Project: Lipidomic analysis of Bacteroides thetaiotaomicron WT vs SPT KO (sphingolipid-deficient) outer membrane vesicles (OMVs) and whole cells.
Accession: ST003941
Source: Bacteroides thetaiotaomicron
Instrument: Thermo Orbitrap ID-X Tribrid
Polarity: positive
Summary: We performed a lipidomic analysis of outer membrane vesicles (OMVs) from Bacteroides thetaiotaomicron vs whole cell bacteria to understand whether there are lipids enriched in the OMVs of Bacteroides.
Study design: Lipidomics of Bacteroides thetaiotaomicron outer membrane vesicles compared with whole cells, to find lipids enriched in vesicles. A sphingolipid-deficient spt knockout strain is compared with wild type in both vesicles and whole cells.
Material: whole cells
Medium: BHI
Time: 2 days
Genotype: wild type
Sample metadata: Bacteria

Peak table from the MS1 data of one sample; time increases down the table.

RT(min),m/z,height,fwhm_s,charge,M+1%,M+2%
7.21,803.507,1.4e5,3,2,83,-
7.21,825.489,1.2e5,2,2,61,-
7.21,784.575,7.9e4,2,-,-,-
7.21,532.457,7.4e4,3,-,-,-
7.21,715.455,1.8e5,2,2,71,-
7.21,539.467,1.4e5,7,1,45,-
7.21,519.276,1.2e5,7,-,-,-
7.21,814.498,1.1e5,2,1,41,-
7.21,726.446,1.0e5,3,2,86,-
7.21,822.982,9.6e4,2,-,-,-
7.21,737.436,8.5e4,4,2,64,-
7.21,905.487,7.8e4,2,-,-,-
7.22,740.891,1.1e5,3,2,72,-
7.22,463.309,3.2e5,5,1,25,9
7.22,509.351,2.3e5,4,1,34,-
7.22,560.431,1.8e5,3,1,34,-
7.22,1215.850,1.7e5,3,1,66,27
7.22,582.413,8.6e4,2,-,-,-
7.23,366.373,5.0e5,3,1,24,-
7.23,1362.892,2.4e5,3,1,75,35
7.23,477.325,2.0e5,5,1,27,-
7.23,481.320,1.8e5,4,1,26,-
7.23,491.340,1.5e5,3,1,28,-
7.23,523.367,1.5e5,3,1,24,-
7.23,700.924,1.5e5,3,2,73,-
7.23,832.501,1.2e5,3,1,50,-
7.23,815.474,1.2e5,3,1,45,-
7.23,1384.874,1.0e5,3,1,87,-
7.23,711.914,8.0e4,3,2,56,-
7.24,447.347,5.8e5,10,1,30,6
7.24,814.412,2.3e5,3,2,64,-
7.24,793.920,2.2e5,3,1,24,-
7.24,636.496,9.5e4,3,-,-,-
7.24,1151.677,8.9e4,3,2,111,-
7.24,878.395,8.4e4,7,1,68,-
7.24,1162.667,8.2e4,2,2,111,-
7.24,555.444,7.5e4,3,-,-,-
7.24,799.435,5.0e5,6,1,37,-
7.24,774.445,3.7e5,3,2,90,-
7.24,796.426,3.2e5,3,2,77,-
